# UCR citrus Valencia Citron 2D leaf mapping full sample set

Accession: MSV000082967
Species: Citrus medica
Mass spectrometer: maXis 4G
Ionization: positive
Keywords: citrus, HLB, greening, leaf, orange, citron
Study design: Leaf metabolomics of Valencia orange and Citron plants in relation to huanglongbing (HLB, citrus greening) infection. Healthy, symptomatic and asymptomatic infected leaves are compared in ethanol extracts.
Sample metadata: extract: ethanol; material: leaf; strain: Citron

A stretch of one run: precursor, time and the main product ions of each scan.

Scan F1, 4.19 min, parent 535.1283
{"msms": [[432.090, 25], [383.023, 15], [347.084, 14], [338.075, 100], [253.052, 35], [244.049, 20], [199.006, 14], [161.095, 16], [133.097, 16], [133.067, 27]]}

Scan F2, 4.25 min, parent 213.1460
{"msms": [[213.149, 100], [190.962, 11], [170.955, 10], [166.085, 12], [143.991, 6], [136.115, 9], [129.026, 11], [84.959, 9]]}

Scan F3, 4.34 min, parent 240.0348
{"msms": [[218.077, 100], [201.066, 78], [195.124, 90], [185.131, 73], [158.017, 73], [149.134, 80], [137.096, 88], [128.967, 95], [116.003, 51], [113.096, 54]]}

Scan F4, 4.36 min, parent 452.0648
{"msms": [[353.056, 8], [263.035, 8], [257.042, 31], [239.165, 9], [239.032, 100], [237.143, 5], [234.016, 5], [218.055, 19], [217.049, 85], [202.026, 11]]}

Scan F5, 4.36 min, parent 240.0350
{"msms": [[237.080, 68], [179.151, 51], [173.985, 49], [155.974, 57], [147.048, 100], [141.127, 59], [126.033, 70], [109.101, 70], [101.060, 57], [98.975, 65]]}

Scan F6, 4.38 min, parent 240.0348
{"msms": [[223.183, 61], [223.073, 93], [211.008, 66], [202.018, 39], [181.081, 78], [180.953, 46], [177.008, 54], [173.988, 100], [99.043, 61], [85.064, 44]]}

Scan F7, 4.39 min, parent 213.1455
{"msms": [[213.144, 100], [207.065, 9], [204.114, 8], [202.026, 12], [197.030, 10], [169.131, 8], [158.015, 7], [140.030, 9], [139.108, 9], [135.124, 10]]}

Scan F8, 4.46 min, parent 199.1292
{"msms": [[199.127, 14], [195.970, 10], [195.014, 11], [176.978, 10], [170.093, 13], [164.987, 11], [159.941, 13], [139.069, 34], [134.039, 10], [81.031, 100]]}

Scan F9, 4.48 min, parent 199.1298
{"msms": [[199.132, 23], [178.061, 15], [158.961, 33], [156.086, 18], [146.963, 15], [140.075, 14], [139.071, 48], [133.977, 13], [111.048, 31], [81.030, 100]]}

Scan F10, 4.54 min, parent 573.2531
{"msms": [[573.250, 100], [431.863, 9], [390.005, 10], [369.087, 8], [345.136, 8], [343.139, 20], [231.140, 7], [147.109, 7], [123.080, 8], [99.045, 7]]}

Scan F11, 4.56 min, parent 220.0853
{"msms": [[220.086, 100], [213.077, 7], [204.074, 5], [188.104, 3], [170.091, 10], [169.084, 8], [147.048, 3], [142.094, 6], [141.089, 5], [109.064, 10]]}

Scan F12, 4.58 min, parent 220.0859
{"msms": [[220.087, 100], [205.040, 8], [202.117, 8], [170.089, 15], [169.079, 18], [155.048, 8], [141.090, 22], [140.046, 11], [109.077, 8], [82.071, 8]]}

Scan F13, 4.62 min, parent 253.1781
{"msms": [[253.179, 100], [237.032, 6], [224.090, 6], [194.947, 7], [117.091, 8], [105.033, 8], [98.043, 8]]}

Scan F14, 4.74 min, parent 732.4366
{"msms": [[732.436, 34], [729.333, 21], [693.398, 28], [651.386, 20], [489.339, 24], [471.334, 23], [468.361, 23], [467.353, 100], [450.343, 21], [449.350, 25]]}

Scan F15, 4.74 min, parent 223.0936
{"msms": [[223.091, 100], [211.046, 5], [192.002, 6], [191.002, 15], [178.966, 6], [148.980, 6], [135.013, 6], [130.974, 7], [81.069, 9]]}

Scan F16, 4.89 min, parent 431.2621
{"msms": [[431.260, 100], [429.288, 12], [396.667, 6], [367.063, 7], [347.044, 6], [337.040, 6], [263.168, 5], [259.142, 5], [251.989, 6], [230.000, 6]]}

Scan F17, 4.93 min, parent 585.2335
{"msms": [[567.218, 37], [489.191, 19], [465.181, 24], [432.184, 27], [431.172, 100], [413.166, 27], [353.139, 16], [330.136, 17], [329.137, 29], [287.124, 20]]}

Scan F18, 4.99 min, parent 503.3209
{"msms": [[503.318, 100], [501.305, 14], [459.827, 7], [450.187, 6], [445.538, 9], [361.966, 8], [355.239, 6], [329.230, 6], [248.893, 7], [173.123, 7]]}

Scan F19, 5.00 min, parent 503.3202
{"msms": [[503.319, 100], [501.289, 6], [385.915, 7], [383.008, 10], [367.922, 9], [268.010, 8], [258.007, 9], [243.006, 5], [219.924, 7], [191.141, 5]]}

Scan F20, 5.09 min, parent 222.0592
{"msms": [[209.015, 78], [200.930, 60], [199.047, 100], [192.001, 48], [182.972, 48], [173.027, 54], [159.051, 60], [139.002, 54], [134.014, 56], [107.084, 70]]}

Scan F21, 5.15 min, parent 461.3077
{"msms": [[461.314, 100], [459.280, 9], [458.365, 12], [450.982, 9], [420.228, 15], [398.011, 15], [295.975, 11], [288.990, 9], [258.979, 9], [175.136, 15]]}

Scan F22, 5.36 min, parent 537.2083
{"msms": [[537.214, 100], [477.179, 5], [391.022, 5], [272.109, 4], [263.093, 4], [258.128, 4], [245.036, 4], [197.142, 5], [185.014, 5], [117.091, 8]]}

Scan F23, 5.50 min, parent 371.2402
{"msms": [[371.237, 100], [369.301, 6], [342.072, 11], [336.075, 6], [307.107, 8], [294.883, 5], [280.926, 6], [244.045, 7], [147.041, 13], [125.101, 5]]}

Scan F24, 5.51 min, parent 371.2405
{"msms": [[371.241, 100], [369.229, 11], [369.181, 7], [329.158, 6], [302.900, 8], [284.877, 9], [245.109, 9], [227.020, 8], [159.147, 10], [147.044, 7]]}

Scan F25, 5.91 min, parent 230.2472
{"msms": [[230.244, 100], [212.249, 18], [208.032, 14], [196.988, 13], [193.011, 14], [176.976, 15], [161.097, 11], [159.044, 17], [105.033, 12], [84.959, 14]]}

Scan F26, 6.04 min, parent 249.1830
{"msms": [[249.184, 100], [231.965, 15], [225.037, 26], [220.009, 16], [215.971, 15], [209.110, 15], [205.060, 21], [191.022, 19], [188.067, 16], [152.159, 18]]}

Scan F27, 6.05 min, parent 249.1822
{"msms": [[249.185, 100], [244.067, 10], [241.145, 16], [211.079, 10], [182.000, 11], [177.096, 8], [167.111, 12], [151.141, 9], [135.946, 8], [85.063, 8]]}

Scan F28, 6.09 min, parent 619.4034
{"msms": [[619.400, 100], [617.395, 13], [617.260, 8], [537.073, 11], [529.569, 8], [450.952, 8], [449.675, 8], [289.202, 8], [254.992, 8], [186.961, 9]]}

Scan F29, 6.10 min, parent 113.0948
{"msms": [[113.095, 100], [95.084, 14], [90.949, 3], [89.001, 4]]}

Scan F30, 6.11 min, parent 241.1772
{"msms": [[197.072, 5], [185.982, 5], [153.088, 27], [150.943, 6], [147.043, 5], [142.065, 21], [139.070, 32], [128.082, 6], [82.034, 6], [81.031, 100]]}

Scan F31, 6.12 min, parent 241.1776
{"msms": [[241.180, 17], [184.145, 6], [183.135, 22], [168.118, 8], [154.095, 8], [153.087, 43], [142.058, 18], [139.072, 47], [125.099, 5], [81.030, 100]]}

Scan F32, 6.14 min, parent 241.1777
{"msms": [[205.158, 8], [183.137, 27], [168.110, 12], [153.092, 31], [142.064, 9], [139.073, 64], [135.071, 8], [110.070, 12], [99.023, 8], [81.030, 100]]}

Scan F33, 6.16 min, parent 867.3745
{"msms": [[568.302, 12], [455.180, 13], [454.176, 23], [454.081, 8], [453.166, 100], [440.984, 6], [437.194, 15], [354.730, 7], [242.080, 6], [183.064, 8]]}

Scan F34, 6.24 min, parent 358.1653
{"msms": [[358.165, 100], [297.060, 5], [293.048, 8], [277.139, 21], [181.124, 4], [180.943, 4], [156.039, 19], [149.010, 5], [131.001, 5], [95.080, 5]]}

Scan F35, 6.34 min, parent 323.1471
{"msms": [[323.146, 100], [307.100, 6], [273.014, 10], [272.026, 5], [271.959, 9], [265.177, 5], [255.026, 8], [254.019, 19], [238.986, 5], [200.116, 9]]}

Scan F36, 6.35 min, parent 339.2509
{"msms": [[339.250, 100], [337.106, 13], [336.984, 6], [320.160, 7], [181.991, 7], [171.911, 5], [171.114, 7], [161.945, 10]]}

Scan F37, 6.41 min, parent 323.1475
{"msms": [[323.145, 100], [320.991, 5], [295.115, 6], [295.096, 9], [282.849, 6], [267.904, 5], [266.261, 7], [206.978, 4], [194.055, 12], [177.034, 8]]}

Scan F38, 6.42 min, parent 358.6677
{"msms": [[358.667, 100], [293.053, 38], [277.139, 28], [245.033, 14], [228.057, 24], [156.041, 12], [149.009, 11], [131.002, 13], [81.068, 16], [79.057, 15]]}

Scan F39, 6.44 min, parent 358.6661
{"msms": [[358.669, 100], [335.192, 59], [311.066, 48], [293.055, 30], [277.141, 65], [191.026, 34], [143.002, 33], [131.001, 84], [93.072, 34], [79.054, 44]]}

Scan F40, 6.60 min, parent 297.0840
{"msms": [[284.309, 23], [284.033, 31], [283.031, 100], [281.056, 99], [267.996, 23], [267.001, 68], [265.019, 53], [225.042, 95], [209.011, 24], [178.967, 28]]}

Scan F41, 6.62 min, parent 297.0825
{"msms": [[285.035, 13], [284.028, 29], [283.032, 100], [282.057, 20], [281.053, 58], [266.996, 31], [265.020, 20], [225.044, 53], [209.006, 16], [207.030, 13]]}

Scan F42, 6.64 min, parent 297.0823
{"msms": [[284.025, 35], [283.035, 63], [281.048, 78], [268.003, 30], [267.000, 100], [265.017, 22], [226.044, 22], [225.047, 35], [223.030, 22], [209.022, 21]]}

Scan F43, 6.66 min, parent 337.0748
{"msms": [[337.070, 100], [312.078, 11], [253.942, 9], [247.189, 8], [209.029, 10], [202.996, 9], [187.042, 9], [175.974, 8], [153.018, 10], [146.037, 20]]}

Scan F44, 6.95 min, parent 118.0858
{"msms": [[118.083, 100], [93.999, 5]]}

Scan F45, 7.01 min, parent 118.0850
{"msms": [[118.087, 100], [94.956, 10], [94.011, 14]]}

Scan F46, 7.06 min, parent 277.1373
{"msms": [[277.138, 100], [268.132, 12], [209.084, 12], [196.109, 23], [191.022, 12], [175.035, 12], [149.020, 15], [113.993, 14], [98.971, 14], [97.024, 22]]}

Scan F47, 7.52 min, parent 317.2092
{"msms": [[314.832, 27], [294.111, 100], [235.170, 47], [217.089, 51], [205.164, 67], [188.024, 47], [177.022, 47], [149.060, 44]]}

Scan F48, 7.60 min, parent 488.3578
{"msms": [[488.364, 62], [472.337, 68], [471.329, 100], [359.201, 53], [277.217, 28], [271.160, 25], [233.195, 18], [177.106, 18], [165.086, 23], [133.079, 21]]}

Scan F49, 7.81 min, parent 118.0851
{"msms": [[118.088, 100], [105.014, 12]]}

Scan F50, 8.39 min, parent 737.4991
{"msms": [[737.506, 100], [733.512, 3], [716.527, 3], [671.970, 3], [664.057, 4], [423.355, 4], [361.099, 3], [257.131, 3], [221.935, 4], [90.065, 4]]}

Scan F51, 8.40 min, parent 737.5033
{"msms": [[737.500, 100], [735.549, 3], [734.557, 4], [733.547, 6], [721.933, 2], [548.335, 3], [476.673, 3], [428.211, 2], [405.018, 2], [177.051, 3]]}

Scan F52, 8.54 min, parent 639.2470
{"msms": [[639.246, 100], [580.249, 13], [553.242, 23], [552.237, 13], [535.228, 23], [517.223, 17], [479.221, 15], [477.226, 20], [377.178, 13], [358.153, 13]]}

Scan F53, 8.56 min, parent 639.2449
{"msms": [[639.242, 100], [621.256, 7], [580.238, 7], [579.223, 20], [563.214, 6], [552.232, 12], [517.220, 7], [467.209, 8], [452.021, 7], [451.208, 7]]}

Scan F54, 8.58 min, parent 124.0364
{"msms": [[124.034, 100], [121.966, 11], [107.061, 30], [96.088, 26]]}

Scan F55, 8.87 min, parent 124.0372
{"msms": [[124.037, 100], [107.060, 25]]}

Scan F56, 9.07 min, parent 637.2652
{"msms": [[637.267, 100], [574.214, 14], [573.212, 22], [545.315, 13], [545.223, 27], [531.237, 13], [517.236, 14], [492.216, 15], [489.181, 12], [462.235, 18]]}

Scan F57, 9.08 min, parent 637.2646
{"msms": [[637.268, 100], [619.246, 12], [573.212, 9], [545.227, 9], [529.224, 14], [519.252, 9], [507.229, 9], [476.183, 9], [472.050, 9], [414.179, 8]]}

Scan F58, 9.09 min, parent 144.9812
{"msms": [[144.983, 69], [131.962, 10], [125.963, 6], [123.961, 5], [122.011, 7], [121.966, 100], [117.979, 4], [115.961, 5], [105.950, 4], [102.963, 5]]}

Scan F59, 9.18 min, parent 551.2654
{"msms": [[551.265, 100], [534.246, 4], [533.266, 6], [499.018, 3], [464.221, 4], [461.228, 4], [450.255, 3], [435.217, 5], [421.191, 3], [407.226, 3]]}

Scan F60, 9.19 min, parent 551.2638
{"msms": [[551.258, 100], [533.277, 14], [533.245, 20], [449.241, 19], [446.028, 13], [421.222, 11], [377.182, 12], [346.190, 13], [315.125, 16], [246.110, 14]]}
